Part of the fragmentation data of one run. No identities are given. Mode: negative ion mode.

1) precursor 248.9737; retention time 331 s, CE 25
112.985 : 999; 180.912 : 140; 180.923 : 74; 180.973 : 30; 248.974 : 865

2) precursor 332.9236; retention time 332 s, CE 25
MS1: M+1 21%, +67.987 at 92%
82.988 : 51; 94.898 : 58; 112.985 : 999; 180.973 : 72; 196.888 : 131; 215.952 : 110;
264.939 : 73; 265.148 : 188; 309.113 : 56

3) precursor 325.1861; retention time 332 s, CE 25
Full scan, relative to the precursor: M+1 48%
104.953 : 62; 108.923 : 59; 126.904 : 87; 144.903 : 59; 145.941 : 50; 146.961 : 93;
174.957 : 144; 188.892 : 70; 188.931 : 64; 188.949 : 79; 188.991 : 82; 189.008 : 355;
220.783 : 52; 235.165 : 56; 279.858 : 76; 325.185 : 999

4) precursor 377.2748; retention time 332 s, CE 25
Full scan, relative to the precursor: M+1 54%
104.953 : 999; 107.030 : 431; 112.985 : 409; 174.955 : 947

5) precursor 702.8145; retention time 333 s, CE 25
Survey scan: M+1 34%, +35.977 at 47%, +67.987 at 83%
112.985 : 999; 174.955 : 404; 197.879 : 393; 231.178 : 408; 278.916 : 783; 294.887 : 694;
304.915 : 848

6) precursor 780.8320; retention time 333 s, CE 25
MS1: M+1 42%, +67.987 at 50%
112.985 : 342; 115.888 : 174; 170.114 : 226; 174.957 : 291; 213.853 : 670; 304.916 : 999;
372.903 : 313; 450.671 : 204; 748.000 : 244

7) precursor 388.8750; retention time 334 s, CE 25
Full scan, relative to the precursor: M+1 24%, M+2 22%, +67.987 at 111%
83.899 : 97; 174.956 : 999; 184.949 : 105; 214.112 : 154; 214.135 : 188; 252.912 : 129;
276.896 : 138; 301.947 : 100; 379.860 : 84

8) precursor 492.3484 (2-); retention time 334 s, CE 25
80.646 : 166; 84.682 : 135; 84.689 : 157; 98.441 : 179; 136.921 : 199; 167.051 : 180;
174.956 : 300; 278.916 : 273; 281.942 : 167; 288.938 : 894; 316.190 : 198; 392.594 : 199;
395.228 : 176; 492.348 : 999

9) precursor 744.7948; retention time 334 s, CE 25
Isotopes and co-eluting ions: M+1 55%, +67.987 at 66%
112.985 : 999; 129.975 : 425; 404.859 : 466; 410.953 : 432; 489.015 : 478

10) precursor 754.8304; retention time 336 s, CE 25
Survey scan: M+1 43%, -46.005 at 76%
105.124 : 307; 112.985 : 914; 147.125 : 347; 174.957 : 535; 216.060 : 538; 230.887 : 336;
253.075 : 367; 272.811 : 361; 278.915 : 999; 301.296 : 382; 414.894 : 699; 468.962 : 361;
518.029 : 360; 539.934 : 386; 609.051 : 342

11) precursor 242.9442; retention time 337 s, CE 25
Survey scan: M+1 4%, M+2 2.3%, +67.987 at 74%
146.961 : 264; 174.956 : 999

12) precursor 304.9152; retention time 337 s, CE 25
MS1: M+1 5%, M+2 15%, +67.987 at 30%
146.961 : 168; 174.956 : 999; 304.915 : 35

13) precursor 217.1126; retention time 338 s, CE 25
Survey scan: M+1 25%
87.008 : 100; 96.959 : 154; 115.920 : 85; 120.954 : 100; 120.962 : 101; 127.869 : 217;
133.017 : 239; 146.960 : 298; 148.949 : 301; 148.958 : 182; 158.975 : 110; 159.860 : 262;
170.883 : 104; 175.065 : 999; 217.112 : 246

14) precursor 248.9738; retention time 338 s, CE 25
112.985 : 999; 180.912 : 130; 180.924 : 86; 180.972 : 30; 248.974 : 934

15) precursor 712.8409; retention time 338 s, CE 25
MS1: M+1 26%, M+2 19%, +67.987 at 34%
112.985 : 140; 168.102 : 87; 174.956 : 122; 304.915 : 999; 372.905 : 142; 581.217 : 93

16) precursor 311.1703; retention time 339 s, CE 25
146.961 : 86; 174.956 : 999; 242.944 : 37; 282.881 : 29; 311.170 : 73

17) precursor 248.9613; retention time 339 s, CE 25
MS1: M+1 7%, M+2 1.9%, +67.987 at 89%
112.985 : 999; 180.912 : 114; 180.923 : 70; 180.973 : 26

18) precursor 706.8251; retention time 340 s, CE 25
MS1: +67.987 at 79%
112.985 : 324; 304.882 : 199; 304.915 : 999; 434.876 : 859

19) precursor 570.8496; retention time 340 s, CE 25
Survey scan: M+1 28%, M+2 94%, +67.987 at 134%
113.958 : 112; 161.054 : 109; 174.956 : 477; 214.035 : 249; 214.057 : 131; 217.928 : 98;
230.240 : 104; 261.046 : 98; 301.950 : 163; 304.915 : 999; 326.174 : 93; 366.902 : 103;
434.876 : 364

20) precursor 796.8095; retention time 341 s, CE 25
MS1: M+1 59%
75.075 : 487; 82.914 : 537; 214.961 : 587; 214.982 : 999; 304.915 : 786; 375.775 : 540;
639.411 : 626; 738.405 : 509; 740.394 : 598

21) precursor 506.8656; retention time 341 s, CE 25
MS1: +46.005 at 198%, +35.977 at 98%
85.063 : 289; 149.810 : 268; 166.925 : 478; 174.956 : 553; 192.872 : 412; 214.208 : 999;
234.914 : 358; 244.884 : 308; 338.053 : 345; 371.322 : 321; 422.002 : 329

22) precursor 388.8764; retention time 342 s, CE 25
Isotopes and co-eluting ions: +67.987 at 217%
160.862 : 114; 174.956 : 999; 184.951 : 208; 198.196 : 99; 252.913 : 218

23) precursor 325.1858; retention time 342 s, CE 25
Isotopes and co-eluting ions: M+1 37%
104.953 : 86; 112.985 : 51; 126.905 : 66; 146.961 : 112; 174.956 : 107; 188.950 : 57;
189.008 : 345; 279.857 : 57; 325.184 : 999

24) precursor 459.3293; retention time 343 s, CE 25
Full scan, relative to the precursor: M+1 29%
143.884 : 83; 174.955 : 155; 213.959 : 165; 213.983 : 188; 254.919 : 155; 273.951 : 90;
354.861 : 84; 459.329 : 999

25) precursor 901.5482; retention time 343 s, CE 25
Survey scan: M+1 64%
112.985 : 868; 215.760 : 999; 265.715 : 477; 319.230 : 534; 901.553 : 802

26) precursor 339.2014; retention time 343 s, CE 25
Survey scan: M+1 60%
140.925 : 63; 158.929 : 71; 174.957 : 55; 288.902 : 108; 292.914 : 50; 339.200 : 999

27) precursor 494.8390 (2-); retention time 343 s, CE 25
79.736 : 667; 117.327 : 653; 160.508 : 793; 273.524 : 713; 290.942 : 999; 332.885 : 803;
635.213 : 704; 871.227 : 898

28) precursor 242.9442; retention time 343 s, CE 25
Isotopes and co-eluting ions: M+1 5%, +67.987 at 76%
146.961 : 256; 174.956 : 999

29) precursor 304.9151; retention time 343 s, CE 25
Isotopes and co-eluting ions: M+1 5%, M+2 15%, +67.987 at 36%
146.961 : 161; 174.956 : 999; 304.915 : 33

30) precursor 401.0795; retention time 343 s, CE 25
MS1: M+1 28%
78.974 : 153; 90.964 : 156; 112.985 : 999; 122.066 : 141; 174.956 : 221; 216.959 : 189;
248.905 : 234; 264.876 : 161; 264.939 : 213; 309.112 : 156; 313.101 : 385; 331.110 : 668;
333.004 : 231; 357.090 : 486

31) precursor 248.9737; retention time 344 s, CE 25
112.985 : 999; 180.912 : 130; 180.924 : 75; 180.973 : 24; 248.974 : 794

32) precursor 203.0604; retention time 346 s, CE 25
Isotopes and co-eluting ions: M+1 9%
114.938 : 62; 115.920 : 25; 118.966 : 94; 156.955 : 22; 156.999 : 44; 158.997 : 45;
161.013 : 999; 201.045 : 23; 203.060 : 203

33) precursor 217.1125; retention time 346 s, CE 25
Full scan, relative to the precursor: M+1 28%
79.009 : 56; 87.008 : 67; 90.964 : 61; 96.960 : 121; 115.920 : 111; 120.954 : 109;
127.869 : 251; 133.018 : 96; 146.961 : 421; 148.949 : 339; 148.958 : 185; 159.860 : 222;
170.883 : 109; 175.065 : 999; 214.160 : 178; 217.112 : 131

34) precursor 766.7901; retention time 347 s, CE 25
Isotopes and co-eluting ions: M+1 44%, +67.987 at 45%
103.118 : 445; 112.985 : 999; 213.803 : 395; 473.091 : 481

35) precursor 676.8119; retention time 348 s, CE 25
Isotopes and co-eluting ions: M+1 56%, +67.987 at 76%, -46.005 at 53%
112.985 : 999; 197.860 : 515; 203.234 : 578; 215.222 : 885; 263.182 : 502; 321.723 : 689;
391.362 : 754; 404.865 : 748; 596.144 : 659

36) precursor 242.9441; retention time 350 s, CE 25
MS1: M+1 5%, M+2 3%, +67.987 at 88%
146.961 : 267; 174.956 : 999

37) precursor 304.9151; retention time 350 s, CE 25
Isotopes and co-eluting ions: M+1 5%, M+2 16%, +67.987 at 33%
146.961 : 172; 174.956 : 999; 304.915 : 37

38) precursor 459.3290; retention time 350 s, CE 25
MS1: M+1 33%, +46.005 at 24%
89.010 : 53; 174.955 : 155; 254.920 : 98; 301.944 : 119; 459.328 : 999

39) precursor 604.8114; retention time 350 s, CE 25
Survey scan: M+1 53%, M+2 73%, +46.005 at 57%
112.985 : 999; 288.879 : 448; 400.849 : 567

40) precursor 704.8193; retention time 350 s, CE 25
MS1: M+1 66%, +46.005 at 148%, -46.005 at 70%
112.985 : 999; 141.850 : 428; 155.006 : 439; 251.175 : 466; 327.804 : 501; 393.322 : 541

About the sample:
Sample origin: Homo sapiens
MS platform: ABI Sciex 6600 TripleTOF
Run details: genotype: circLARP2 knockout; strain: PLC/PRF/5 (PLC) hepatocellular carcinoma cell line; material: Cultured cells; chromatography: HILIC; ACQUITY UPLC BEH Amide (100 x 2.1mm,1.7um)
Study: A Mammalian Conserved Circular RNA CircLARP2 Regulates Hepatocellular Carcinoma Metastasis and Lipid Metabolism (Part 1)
